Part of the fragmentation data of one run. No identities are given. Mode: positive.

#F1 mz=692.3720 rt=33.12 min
peak_mz Relative
692.3751 100
463.2908 20
609.2430 20
259.9554 19
163.1524 18
239.0942 18
133.1092 16
142.9403 15
337.0904 15
349.9594 15
489.3055 15
623.3062 15
571.7614 15
341.2210 15

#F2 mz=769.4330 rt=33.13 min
peak_mz Relative
769.4318 100
765.6058 28
348.6698 28
495.3189 26
766.4202 22
205.1199 22
463.1421 22
479.3806 21
536.7036 20
418.2539 20
565.2235 20
614.3580 20
764.3793 20
237.1550 19

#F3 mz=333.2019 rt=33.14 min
peak_mz Relative
333.2029 100
237.1370 38
313.2679 38
240.1450 35
267.1543 32
290.1723 32
299.6926 29
300.1816 29
308.6815 29
200.0992 27
266.1736 27
274.2630 27
299.1868 27
302.7549 27

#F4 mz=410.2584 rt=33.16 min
peak_mz Relative
337.2432 100
410.2643 92
355.2609 82
393.7415 70
366.7396 61
386.2062 60
391.3108 60
401.7520 59
122.0990 58
153.0728 57
157.1034 56
193.0546 56
215.1797 56
349.2278 56

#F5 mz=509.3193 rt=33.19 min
peak_mz Relative
429.2652 100
509.3253 96
411.2492 79
507.2705 76
471.3748 73
343.2222 55
453.3057 54
470.3692 52
289.1803 51
196.9750 50
302.1067 48
507.3043 48
192.9686 47
345.0259 47

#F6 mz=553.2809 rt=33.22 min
peak_mz Relative
473.3244 100
474.3405 86
509.3268 80
453.2983 49
471.3073 43
365.0877 43
455.3083 41
475.3459 41
325.1467 41
329.7018 39
313.2737 39
332.1579 37
430.0681 37
454.2881 37

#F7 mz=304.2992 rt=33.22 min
peak_mz Relative
304.2983 100
281.1598 66
263.1467 64
133.0793 44
271.1270 42
240.0914 41
222.1120 40
172.1029 38
252.1764 38
162.9340 37
240.1591 35
133.0334 34
159.0838 34
272.1594 34

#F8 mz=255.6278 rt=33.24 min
peak_mz Relative
246.1465 100
245.1570 74
224.1288 67
233.1308 65
136.9330 64
216.1378 58
203.1199 55
145.0278 52
196.0941 50
253.1525 50
237.1366 48
239.9310 46
189.1646 44
205.0544 44

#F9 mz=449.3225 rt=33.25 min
peak_mz Relative
431.3148 100
271.2007 83
289.2147 81
253.1938 60
147.1175 49
272.1533 49
420.7021 48
427.8245 47
447.3026 47
268.0423 46
290.2198 46
153.0948 45
171.1446 44
189.1322 43

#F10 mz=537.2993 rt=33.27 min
peak_mz Relative
495.3222 100
497.3695 73
193.0959 72
496.3226 70
537.2937 67
245.1259 61
511.2040 61
151.1510 60
426.1604 58
534.8035 58
219.1147 56
375.6500 56
339.1933 55
441.9727 55

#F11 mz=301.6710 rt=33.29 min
peak_mz Relative
292.1473 100
235.1267 91
218.1302 90
186.1172 87
107.0897 86
239.1564 81
216.1200 80
291.1999 80
254.1507 79
285.2541 79
299.6826 79
157.0667 77
283.1600 77
205.1945 76

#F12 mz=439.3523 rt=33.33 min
peak_mz Relative
189.1664 100
439.3557 93
173.1312 85
439.3495 70
175.1455 69
245.1930 69
203.1819 66
243.2145 66
423.2946 60
422.3126 59
131.0845 57
205.1599 56
109.1003 55
321.1082 52

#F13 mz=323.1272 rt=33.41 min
peak_mz Relative
323.1273 100
272.1476 82
287.0947 49
263.1380 48
210.8527 48
121.0990 46
183.1341 46
294.1112 46
290.1722 45
302.1899 44
183.0345 42
292.1738 41
314.1906 41
123.0445 39

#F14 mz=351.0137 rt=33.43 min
peak_mz Relative
271.0553 100
351.0157 83
204.1411 52
272.0635 40
271.1311 30
113.0028 26
313.1416 25
264.1211 25
286.0650 25
131.9124 23
273.1616 23
119.0987 22
123.9206 22
232.1233 22

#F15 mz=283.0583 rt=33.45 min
peak_mz Relative
283.0591 100
207.0298 19
251.1668 19
253.0441 18
209.0116 18
253.1403 17
212.1046 17
150.1347 16
199.0767 16
233.9024 16
168.1533 15
139.0003 15
240.1473 15
174.9452 15

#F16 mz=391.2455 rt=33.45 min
peak_mz Relative
391.2491 100
155.0137 30
355.2607 19
175.1478 17
149.1301 16
337.1092 14
330.1143 14
315.0655 13
360.7248 13
373.7525 13
181.1263 13
229.0499 13
375.2918 13
245.1465 12

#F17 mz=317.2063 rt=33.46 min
peak_mz Relative
306.1926 100
294.6838 93
317.2057 83
225.1391 63
133.1002 61
288.1537 60
234.1427 58
95.0836 57
109.1032 57
256.0624 57
274.1542 56
296.6814 56
190.2412 55
202.1126 55

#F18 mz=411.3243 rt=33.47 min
peak_mz Relative
172.9545 100
409.2367 92
314.2707 84
281.1686 80
175.1484 79
316.0399 71
303.9065 70
397.3045 70
108.0567 68
147.1140 68
329.8826 68
138.9860 67
243.0647 67
400.2460 67

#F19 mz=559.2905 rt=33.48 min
peak_mz Relative
559.2919 100
531.2817 46
512.2064 41
546.3467 39
556.5336 39
413.1862 39
407.7718 37
474.3265 36
134.0653 35
180.1085 35
211.1411 35
109.1031 34
537.3212 34
533.2681 33

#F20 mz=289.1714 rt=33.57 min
peak_mz Relative
136.9325 100
154.9451 90
210.9699 79
256.1322 70
172.9507 54
212.9773 40
247.1317 34
279.1745 34
287.2932 34
243.1453 34
231.1126 32
265.1327 32
118.9212 31
254.0455 31

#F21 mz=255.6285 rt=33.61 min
peak_mz Relative
136.9340 100
135.1154 34
238.1298 34
247.1458 32
104.1103 31
210.9613 31
196.0356 30
252.9595 28
133.0977 27
172.9597 26
216.9241 26
253.1400 26
109.1030 24
211.1295 22

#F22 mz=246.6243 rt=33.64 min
peak_mz Relative
194.1344 100
136.9330 91
134.0951 65
224.1584 63
100.9772 61
212.1418 61
203.1395 59
223.1444 59
210.9634 55
233.0845 55
210.9877 54
61.0447 52
118.9226 52
154.9477 52

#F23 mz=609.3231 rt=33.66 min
peak_mz Relative
609.3277 100
299.1203 14
569.2393 13
213.0635 9
454.3043 7
606.5479 6
300.9424 6
593.8845 6
545.7926 6
569.3143 6
607.3929 6
145.0972 6
378.2237 5
473.2607 5

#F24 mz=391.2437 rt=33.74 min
peak_mz Relative
391.2448 100
353.2463 54
355.2637 31
149.1325 22
239.2390 22
222.1538 21
197.1371 21
366.6553 21
113.0936 21
256.1004 20
154.9393 19
337.2404 18
136.9984 18
206.0552 18

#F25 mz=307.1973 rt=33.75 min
peak_mz Relative
305.1519 100
104.1062 76
97.9943 68
299.1862 64
305.3108 61
186.1247 57
193.1010 57
298.1793 55
285.1702 54
147.1163 53
204.1384 53
220.1486 52
295.6950 50
296.1831 50

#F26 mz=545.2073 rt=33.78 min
peak_mz Relative
429.2361 100
525.1824 74
507.3833 69
528.1996 68
479.3447 59
445.2231 56
523.8542 54
543.3133 52
442.7615 50
456.6807 50
542.9069 50
93.0754 49
95.0832 47
524.3591 47

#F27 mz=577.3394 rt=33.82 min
peak_mz Relative
575.2675 100
575.3295 53
371.2531 40
227.1453 39
100.0786 39
86.0926 38
307.1698 38
520.2656 37
292.1938 35
574.3065 35
254.9937 35
262.0528 35
263.0613 35
573.8167 35

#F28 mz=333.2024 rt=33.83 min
peak_mz Relative
333.2029 100
331.1800 37
193.1203 35
119.0809 33
263.1258 33
137.0656 32
314.1723 32
133.0930 31
271.1366 31
172.0376 31
240.2854 29
208.0956 29
128.9823 28
317.2319 28

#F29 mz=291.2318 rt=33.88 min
peak_mz Relative
268.1621 100
164.9887 83
136.9264 80
278.1755 77
250.1557 76
286.1616 76
138.9601 72
164.1138 72
146.1195 69
234.1939 69
190.0954 68
166.1628 65
238.1664 65
240.0975 65

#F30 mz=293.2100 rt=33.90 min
peak_mz Relative
293.2108 100
250.1588 27
169.0824 26
152.1217 25
267.1017 25
281.1550 23
132.9921 22
151.1178 22
269.1627 22
124.0154 22
268.1524 21
193.1231 21
169.1031 20
203.1509 19

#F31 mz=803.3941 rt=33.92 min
peak_mz Relative
803.3995 100
767.4149 84
497.3643 51
294.2169 39
371.2481 38
271.2845 38
333.2025 37
194.1250 34
145.0401 33
594.5308 32
152.0508 32
230.1434 30
191.1472 29
162.0572 28

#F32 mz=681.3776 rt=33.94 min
peak_mz Relative
681.3811 100
679.4858 14
678.3739 14
679.3580 13
405.2479 13
632.8742 13
213.1626 12
502.8306 12
355.2669 11
491.2980 11
331.2238 11
526.2018 11
432.1657 11
679.4364 11

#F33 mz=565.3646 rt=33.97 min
peak_mz Relative
545.1978 100
565.3669 77
264.2691 73
527.1985 66
445.2271 61
543.1971 61
447.2408 57
544.1907 57
525.1804 55
427.2174 52
429.2373 39
548.5409 38
371.2588 34
528.2104 34

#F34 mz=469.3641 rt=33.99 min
peak_mz Relative
469.3631 100
367.9892 99
124.8674 47
98.9891 43
246.1592 39
459.2610 39
159.1200 38
401.2096 38
172.1266 36
260.1673 36
326.2777 36
135.1150 35
355.2768 35
451.2762 35

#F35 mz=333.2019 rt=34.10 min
peak_mz Relative
333.2040 100
163.0788 29
297.6750 26
145.1023 25
218.1530 22
323.1100 21
247.0646 20
208.1010 20
299.1933 20
313.0987 20
270.1295 17
277.7117 17
258.1600 17
331.1980 17

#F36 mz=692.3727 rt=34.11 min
peak_mz Relative
692.3798 100
336.1725 17
439.3600 16
161.0840 15
184.0685 14
109.0761 13
211.1296 13
619.3314 13
131.0935 13
249.1771 13
189.0553 12
228.9744 12
271.2058 12
344.2397 12

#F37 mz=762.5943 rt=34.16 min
peak_mz Relative
184.0713 100
762.6036 88
355.2548 65
429.2651 55
413.2659 53
525.1948 47
147.1118 46
326.2310 44
760.5557 43
493.3787 43
152.9840 42
445.2827 39
565.1568 39
319.2261 38

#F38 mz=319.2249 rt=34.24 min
peak_mz Relative
317.1978 100
319.2234 91
300.1985 55
299.7852 47
251.1823 45
226.1129 45
293.6848 44
155.0419 41
307.6897 41
223.1387 40
243.1267 37
204.1358 36
233.1424 34
189.1181 33

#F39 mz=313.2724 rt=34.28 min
peak_mz Relative
288.6819 100
289.1801 37
273.1736 32
293.2112 31
191.1194 31
301.1636 31
205.0770 28
263.0678 27
267.1666 26
211.1322 25
122.0986 25
275.0965 25
289.6887 24
123.0099 24

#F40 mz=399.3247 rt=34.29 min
peak_mz Relative
173.1476 100
153.0229 87
385.3921 83
325.2215 81
352.2240 78
240.1002 75
297.2765 75
383.3426 75
147.1118 74
161.1315 72
217.1990 71
317.3095 71
157.0610 70
296.2797 68

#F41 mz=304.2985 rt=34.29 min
peak_mz Relative
304.3018 100
242.1442 55
247.1640 54
292.1901 51
144.0524 50
243.1695 50
295.1718 49
212.2487 46
256.1601 44
229.1423 43
251.1501 43
91.0512 42
135.0453 42
135.1100 42

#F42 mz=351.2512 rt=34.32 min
peak_mz Relative
333.2385 100
334.2470 77
123.0433 43
121.0986 36
335.2440 35
300.9286 31
349.1798 27
275.0434 23
195.1537 22
332.2336 21
137.0794 20
147.1161 20
173.1267 20
215.1788 20

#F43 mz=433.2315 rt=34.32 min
peak_mz Relative
433.2265 100
107.0872 62
215.1526 50
431.2122 50
268.1423 48
368.7246 48
134.1064 46
140.9902 46
342.2349 46
203.0146 44
212.1473 44
431.4418 44
410.2239 43
107.0604 42

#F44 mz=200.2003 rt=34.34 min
peak_mz Relative
200.1981 100
174.9709 76
176.9703 44
102.0931 37
182.9909 35
183.1442 34
169.0641 33
97.0438 33
156.9646 32
185.1220 30
188.9919 29
130.9384 24
174.9419 21
97.9214 15

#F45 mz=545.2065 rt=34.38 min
peak_mz Relative
527.1978 100
429.2290 45
355.2558 43
411.2113 39
525.1890 39
447.2449 36
495.2383 35
545.2069 35
371.2492 31
409.1938 30
247.9871 29
96.9694 28
543.1907 28
356.2886 27

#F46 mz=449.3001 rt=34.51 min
peak_mz Relative
449.3024 100
147.1139 49
413.2625 42
430.2109 42
432.3927 41
419.3807 38
406.2670 37
427.8400 37
447.3218 37
185.1277 36
401.3721 35
149.0084 34
135.1147 32
335.2162 32

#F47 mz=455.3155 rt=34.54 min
peak_mz Relative
453.2974 100
455.3098 79
441.3389 69
452.2800 59
121.0987 53
203.1439 47
411.3346 44
159.1160 43
308.1045 41
413.2647 40
119.0810 40
186.7898 39
163.1598 38
217.1611 38

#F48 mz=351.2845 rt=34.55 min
peak_mz Relative
351.2857 100
333.2448 74
349.2397 41
136.9294 32
331.3177 31
319.0957 31
95.0892 30
331.7015 29
253.1207 28
123.0519 27
183.1149 27
323.7356 27
349.1951 27
172.0823 27

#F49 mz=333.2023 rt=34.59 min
peak_mz Relative
333.2040 100
299.1897 30
317.2297 22
257.1553 22
331.2246 21
279.1226 19
308.2350 18
167.0980 17
290.0576 17
184.1125 17
259.8665 17
317.2581 17
149.1425 16
322.2037 16

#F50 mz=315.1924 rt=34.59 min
peak_mz Relative
315.1938 100
149.1304 32
277.2219 30
153.1295 21
107.0883 20
112.0254 20
303.3288 19
294.6782 18
117.0634 18
295.2310 18
193.1598 18
313.2204 18
97.1011 17
278.2093 17

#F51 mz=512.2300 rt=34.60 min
peak_mz Relative
413.2675 100
414.2715 40
415.2736 11
412.2566 10
431.2765 9
411.2560 6
510.3196 5
411.2482 5

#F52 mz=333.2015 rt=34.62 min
peak_mz Relative
333.2010 100
331.1820 38
240.2623 18
257.2068 18
125.0428 18
129.0682 17
266.2769 17
181.1212 17
248.1689 17
305.3674 16
163.1422 15
262.1495 15
299.6748 14
308.1885 14

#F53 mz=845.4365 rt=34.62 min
peak_mz Relative
533.2115 100
142.9390 71
534.2259 62
413.2559 61
841.4234 59
389.2316 50
291.2295 49
845.4396 47
184.0741 44
396.2894 44
599.8460 42
419.2669 42
808.0116 40
353.2852 39

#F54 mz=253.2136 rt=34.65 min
peak_mz Relative
253.2164 100
234.9538 46
97.0459 44
233.2090 42
236.8090 33
223.1623 31
221.0997 30
139.1149 30
235.9530 30
190.9573 29
219.2173 27
228.1565 26
226.1935 25
211.1149 24

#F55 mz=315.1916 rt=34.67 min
peak_mz Relative
277.2137 100
313.2151 97
315.1953 40
283.1594 40
295.1657 40
114.0301 38
256.1424 37
278.2208 33
163.1423 33
296.2422 32
291.1789 31
292.1705 29
105.0709 28
261.1431 28

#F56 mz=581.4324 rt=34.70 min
peak_mz Relative
581.4255 100
162.0620 66
311.2203 63
309.2017 44
242.1447 42
261.1204 40
372.6992 40
190.0434 40
292.1532 38
138.9742 38
578.5245 37
137.1355 36
193.1204 36
562.5461 36

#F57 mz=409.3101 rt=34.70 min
peak_mz Relative
123.0762 100
147.0850 64
387.7815 64
407.2620 58
384.2577 57
125.0518 55
390.2052 54
308.7543 53
121.1075 51
124.0424 51
142.0809 51
109.1134 48
255.1971 48
275.1659 47

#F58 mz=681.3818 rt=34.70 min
peak_mz Relative
681.3746 100
679.3878 54
325.2185 51
169.1109 48
196.1107 46
679.4473 45
678.3846 44
135.0640 43
217.1760 43
544.3386 43
304.2046 43
611.1781 43
150.1368 42
198.1291 40

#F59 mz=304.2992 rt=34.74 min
peak_mz Relative
304.3004 100
295.1771 65
204.1129 41
294.1620 36
211.1410 34
274.1575 33
170.1080 31
245.0402 31
302.1584 31
260.1509 29
190.1174 28
290.1669 27
291.1888 27
289.0956 25

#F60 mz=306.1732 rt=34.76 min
peak_mz Relative
283.1583 100
306.1744 89
257.1512 67
207.1324 63
216.1340 63
198.1180 62
251.1505 62
295.1627 59
295.6747 59
304.2951 59
261.2425 57
197.1256 56
248.1251 56
269.1335 56

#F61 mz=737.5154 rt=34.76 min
peak_mz Relative
355.2604 100
293.2120 88
275.1992 85
230.1552 66
701.4920 58
373.2772 57
249.1755 56
374.2810 56
672.4109 55
269.1498 54
684.4889 54
191.1250 54
304.1422 54
455.2673 51

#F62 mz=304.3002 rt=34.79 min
peak_mz Relative
304.2976 100
284.1570 61
167.0717 60
295.1633 60
248.1282 58
110.1073 57
167.0383 57
219.9686 55
147.1212 54
199.1239 53
274.2628 53
135.1227 51
291.1514 51
182.9936 49

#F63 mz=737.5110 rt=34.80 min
peak_mz Relative
702.5076 100
355.2650 93
737.5096 73
293.2132 68
311.2196 64
472.2050 64
701.4794 56
436.7532 53
213.1478 52
703.4870 51
262.1526 50
289.6907 49
316.6902 49
161.1165 48

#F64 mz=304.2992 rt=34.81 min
peak_mz Relative
304.2977 100
295.1638 48
212.1185 40
134.0651 37
234.1359 36
171.0895 35
127.1528 34
156.0759 34
292.1326 34
107.0831 32
213.2391 32
215.1877 32
147.1090 32
285.6874 32

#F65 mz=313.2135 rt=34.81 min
peak_mz Relative
313.2144 100
241.0719 58
285.0458 40
174.0097 38
267.3225 38
288.1934 37
208.0863 35
260.1763 32
147.1114 32
250.1429 32
311.2386 31
151.1300 31
199.1495 31
267.1600 31

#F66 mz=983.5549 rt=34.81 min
peak_mz Relative
413.2690 100
495.3074 55
496.3193 32
493.2825 31
414.2646 30
374.2874 24
904.6301 24
431.2716 23
411.2627 23
903.5828 23
496.3050 22
373.2806 21
983.5694 21
544.3245 19

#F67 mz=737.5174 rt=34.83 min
peak_mz Relative
355.2603 100
245.1551 37
293.2137 36
356.2580 33
347.2747 30
737.5172 28
318.2419 28
133.0952 27
701.4838 26
175.1341 25
195.1482 25
277.1978 25
312.7148 25
132.9897 25

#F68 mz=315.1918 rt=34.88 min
peak_mz Relative
283.1629 100
315.1913 70
277.1681 48
313.2152 46
309.0195 44
250.0612 40
295.1743 39
218.1350 38
169.0771 37
273.1671 37
184.0550 36
169.9885 35
176.9201 35
217.2461 34

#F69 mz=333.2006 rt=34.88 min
peak_mz Relative
333.1991 100
233.0297 77
185.1303 69
257.1191 65
323.1989 65
249.1313 63
244.1971 61
326.9273 59
213.8538 58
331.2270 54
279.0614 53
303.2166 53
331.1895 51
105.8562 48

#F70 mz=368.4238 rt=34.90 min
peak_mz Relative
368.4231 100
352.2796 19
187.1562 18
235.1650 18
177.1291 17
136.1105 17
98.9751 16
175.1158 16
174.1200 16
252.1978 15
365.2359 15
239.1741 14
308.3106 14
95.9540 14

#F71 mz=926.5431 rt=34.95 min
peak_mz Relative
438.2989 100
922.0082 55
439.2999 28
420.2860 21
846.5869 17
266.2827 17
922.9983 15
228.1413 14
239.2077 14
362.2321 14
373.2587 14
522.3286 14
881.9045 13
179.0317 13

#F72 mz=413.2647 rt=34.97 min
peak_mz Relative
413.2681 100
159.1172 65
369.2531 35
156.0167 26
336.1607 25
236.1613 23
129.0933 23
314.2507 23
253.2131 23
272.2419 22
398.3131 22
184.0664 21
227.1729 21
386.2134 21

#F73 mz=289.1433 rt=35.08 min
peak_mz Relative
289.1415 100
233.0786 73
287.1581 18
163.0786 16
225.0494 16
76.0306 15
145.0973 15
234.0835 14
122.0305 13
257.1447 13
287.0334 13
137.1354 12
105.0700 12
191.0686 12

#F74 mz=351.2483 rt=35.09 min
peak_mz Relative
351.2485 100
349.2385 24
331.3088 22
316.2411 15
290.8596 15
99.0641 14
197.0306 14
242.1043 14
92.0540 14
105.0761 13
349.1814 12
286.0808 12
107.0811 11
205.1880 11

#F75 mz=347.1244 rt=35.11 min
peak_mz Relative
347.1278 100
273.2496 34
169.0774 32
277.1386 30
145.0735 29
226.1158 29
207.0609 28
109.1051 27
238.2402 27
281.1418 27
313.2147 27
345.2397 27
189.1290 26
262.1335 26

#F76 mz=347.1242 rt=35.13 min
peak_mz Relative
347.1228 100
197.0449 19
313.6832 17
191.1912 17
158.1049 16
333.7658 16
345.4030 15
291.2231 15
222.1123 14
319.0900 14
277.1853 14
345.2331 14
309.2615 13
326.0262 13

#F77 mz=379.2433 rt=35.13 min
peak_mz Relative
379.2455 100
377.2716 9
329.9587 7
225.0409 7
300.7571 7
227.1038 7
110.0982 6
124.0489 6
281.0655 6
184.0717 6
100.9054 6
362.2784 6
292.2182 6
195.1852 6

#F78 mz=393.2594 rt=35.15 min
peak_mz Relative
393.2592 100
355.2569 31
98.9863 30
201.1588 19
391.2349 18
119.0863 17
391.2703 16
217.0382 15
309.2558 15
213.1573 14
91.0532 13
369.1873 13
142.0785 13
293.1703 13

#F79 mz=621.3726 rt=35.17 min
peak_mz Relative
621.3763 100
527.1808 73
545.2088 69
527.2315 49
619.4076 42
528.2059 41
172.1446 36
147.0416 35
286.6968 32
615.2847 32
510.2099 32
551.3682 31
618.8707 30
306.1393 29

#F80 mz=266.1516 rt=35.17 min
peak_mz Relative
98.9857 100
257.1544 55
218.1147 44
138.0942 38
211.1120 38
251.2167 38
157.1036 32
234.1118 32
243.1048 32
247.1425 31
136.9306 30
154.9453 28
206.0892 26
248.0593 26

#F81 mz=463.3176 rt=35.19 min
peak_mz Relative
463.3150 100
461.3325 64
460.3011 54
285.1365 47
149.0943 37
401.1689 34
442.2726 34
131.0933 34
175.0263 33
250.9424 32
230.0494 31
417.1480 31
434.2966 31
112.0869 30

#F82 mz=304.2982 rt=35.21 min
peak_mz Relative
304.2942 100
291.2014 39
212.2360 39
240.1623 31
294.1620 30
229.1368 30
242.1602 29
142.0762 25
296.1844 25
271.1172 24
284.1907 24
265.0455 24
258.2302 23
107.0894 22

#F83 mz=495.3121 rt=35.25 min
peak_mz Relative
495.3051 100
411.2563 43
457.3344 37
493.8110 33
253.0702 32
185.0331 31
256.1629 30
257.1672 30
231.2032 29
121.1054 28
291.2228 28
485.3198 28
356.7208 26
324.3299 26

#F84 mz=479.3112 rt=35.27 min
peak_mz Relative
479.3148 100
339.3001 51
461.3651 44
137.1311 40
149.1131 35
274.1053 33
148.0201 32
155.0099 30
218.0711 30
477.1752 30
216.0760 29
241.2054 29
184.0815 29
310.3065 29

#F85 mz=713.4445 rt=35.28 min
peak_mz Relative
713.4381 100
711.4468 54
711.3816 48
297.8607 40
711.5115 37
133.1028 35
193.1539 33
147.1504 33
184.0718 33
580.3815 32
615.4044 32
319.2191 31
347.2386 31
411.9146 31

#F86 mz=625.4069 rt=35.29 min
peak_mz Relative
625.4077 100
545.2103 86
527.2015 71
355.2633 43
507.3740 40
311.8898 36
147.1118 32
568.2634 32
159.0891 31
558.7804 31
623.1772 31
383.7284 30
283.0793 28
411.2103 28

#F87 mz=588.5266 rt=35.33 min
peak_mz Relative
413.2737 100
588.5291 81
380.9406 47
188.0697 44
435.4048 43
234.0726 41
139.1010 40
470.2864 40
287.9680 38
320.1434 38
195.1571 37
445.1092 37
147.0858 36
431.2608 36

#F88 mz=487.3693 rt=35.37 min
peak_mz Relative
313.2786 100
485.3597 61
313.3270 46
417.3681 36
249.1811 32
247.0611 31
189.1288 30
161.0964 30
423.1721 30
172.1210 29
137.0555 28
165.0754 27
373.2749 27
209.1519 26

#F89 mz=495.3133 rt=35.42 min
peak_mz Relative
493.3090 100
464.3059 81
186.0837 66
437.1727 58
475.3504 58
469.2979 55
492.2961 54
302.1475 53
460.2870 53
119.0982 52
226.9653 49
423.3640 48
480.3292 48
477.2921 47

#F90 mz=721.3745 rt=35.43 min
peak_mz Relative
721.3788 100
385.1459 23
481.3259 17
215.1324 15
158.0921 14
339.1487 14
391.2663 14
151.0787 13
200.1382 13
307.1700 13
378.9903 13
664.4219 13
441.2740 13
331.2562 13

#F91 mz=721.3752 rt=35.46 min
peak_mz Relative
721.3768 100
349.2607 14
133.0864 13
365.2631 12
102.0682 10
385.1456 9
227.1678 9
187.7780 8
191.1279 8
719.4553 8
685.1714 8
685.5566 8
200.1582 7
193.1538 7

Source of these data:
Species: Mus musculus
Instrument: maXis
Material: cecum
Dataset: Autism MIA mouse model 20140808
